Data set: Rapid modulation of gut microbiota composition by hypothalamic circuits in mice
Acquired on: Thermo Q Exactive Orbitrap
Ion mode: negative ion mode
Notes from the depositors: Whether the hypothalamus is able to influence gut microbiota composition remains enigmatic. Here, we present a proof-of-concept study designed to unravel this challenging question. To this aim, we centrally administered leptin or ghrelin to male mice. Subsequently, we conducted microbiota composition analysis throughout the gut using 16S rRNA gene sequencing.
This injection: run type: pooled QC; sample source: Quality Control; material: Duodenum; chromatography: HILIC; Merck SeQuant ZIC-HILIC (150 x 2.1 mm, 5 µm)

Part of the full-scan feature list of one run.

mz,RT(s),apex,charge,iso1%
191.1082,1797,2.1e4,-,-
66.0097,1801,3.8e5,-,-
120.0215,1801,3.2e4,-,-
245.9471,1801,2.7e4,-,-
146.0218,1801,2.5e4,-,-
197.0439,1801,2.4e4,-,-
62.9925,1801,2.0e4,-,-
130.9936,1801,1.8e4,-,-
146.9728,1804,5.0e4,-,-
119.9501,1804,3.8e4,-,-
132.9864,1804,2.4e4,-,-
282.9405,1804,2.3e4,-,-
99.9268,1807,3.9e4,-,-
229.0163,1807,3.9e4,-,-
229.9374,1807,3.5e4,-,-
202.9297,1807,2.7e4,-,-
155.8753,1807,2.3e4,-,-
253.8343,1807,2.2e4,-,-
353.2002,1807,1.9e4,-,-
132.9930,1810,7.9e5,-,-
83.0255,1810,4.5e5,-,-
138.0320,1810,1.1e5,-,-
112.9912,1810,9.3e4,-,-
166.8374,1810,4.3e4,-,-
514.2836,1810,2.4e4,-,-
206.0219,1810,1.8e4,-,-
183.0051,1813,1.3e5,-,-
68.9935,1813,5.0e4,-,-
229.0891,1813,4.1e4,-,-
134.9770,1813,4.1e4,-,-
62.0013,1813,2.2e4,-,-
121.9453,1817,8.8e5,-,-
137.0004,1817,5.6e4,-,-
91.0149,1817,4.2e4,-,-
150.0017,1817,4.0e4,-,-
92.0351,1817,4.0e4,-,-
117.0571,1817,2.9e4,-,-
179.9815,1817,2.2e4,-,-
176.8440,1817,2.1e4,-,-
247.9887,1817,1.9e4,-,-
156.0062,1820,8.9e4,-,-
139.0049,1820,8.7e4,-,-
94.0166,1820,3.0e4,-,-
120.9292,1820,2.9e4,-,-
102.0206,1820,2.8e4,-,-
140.9817,1820,2.8e4,-,-
157.0518,1820,2.8e4,-,-
210.8432,1820,2.7e4,-,-
200.0321,1820,2.6e4,-,-
177.9139,1820,2.5e4,-,-
171.8327,1820,2.3e4,-,-
185.8958,1820,2.3e4,-,-
192.0344,1820,1.8e4,-,-
90.9815,1823,1.7e5,-,-
171.0673,1823,6.7e4,-,-
140.0113,1823,6.1e4,-,-
122.0371,1823,2.9e4,-,-
99.0095,1823,2.7e4,-,-
136.8957,1823,2.3e4,-,-
144.0677,1826,2.3e4,-,-
780.2612,1826,2.2e4,-,-
255.9219,1826,2.0e4,-,-
154.9198,1826,2.0e4,-,-
182.9826,1830,3.9e5,-,-
89.0251,1833,8.5e5,-,-
265.8505,1833,2.9e4,-,-
84.0288,1833,2.0e4,-,-
66.0097,1836,4.1e5,-,-
181.9483,1836,3.3e4,-,-
353.2004,1836,3.3e4,-,-
146.9478,1836,2.1e4,-,-
91.0014,1839,7.1e5,-,-
112.9828,1839,8.5e4,-,-
146.9609,1839,4.8e4,-,-
229.9375,1839,2.9e4,-,-
167.9983,1839,2.5e4,-,-
327.2331,1839,2.5e4,-,-
181.0376,1842,3.7e4,-,-
160.0163,1842,2.3e4,-,-
112.9913,1846,8.3e4,-,-
183.0573,1846,6.0e4,-,-
137.0003,1846,5.6e4,-,-
182.9729,1846,5.0e4,-,-
142.0520,1846,3.0e4,-,-
267.0207,1846,2.8e4,-,-
182.9594,1846,2.5e4,-,-
208.8455,1846,2.4e4,-,-
182.9818,1849,4.2e5,-,-
121.0419,1849,3.6e4,-,-
159.9731,1849,2.8e4,-,-
112.8973,1849,2.6e4,-,-
127.0526,1849,1.9e4,-,-
66.0097,1852,4.5e5,-,-
125.8742,1852,3.4e4,-,-
74.9403,1852,3.2e4,-,-
177.0424,1852,2.6e4,-,-
194.0829,1852,2.4e4,-,-
183.0197,1852,2.4e4,-,-
91.0276,1855,1.7e5,-,-
180.9244,1855,3.1e4,-,-
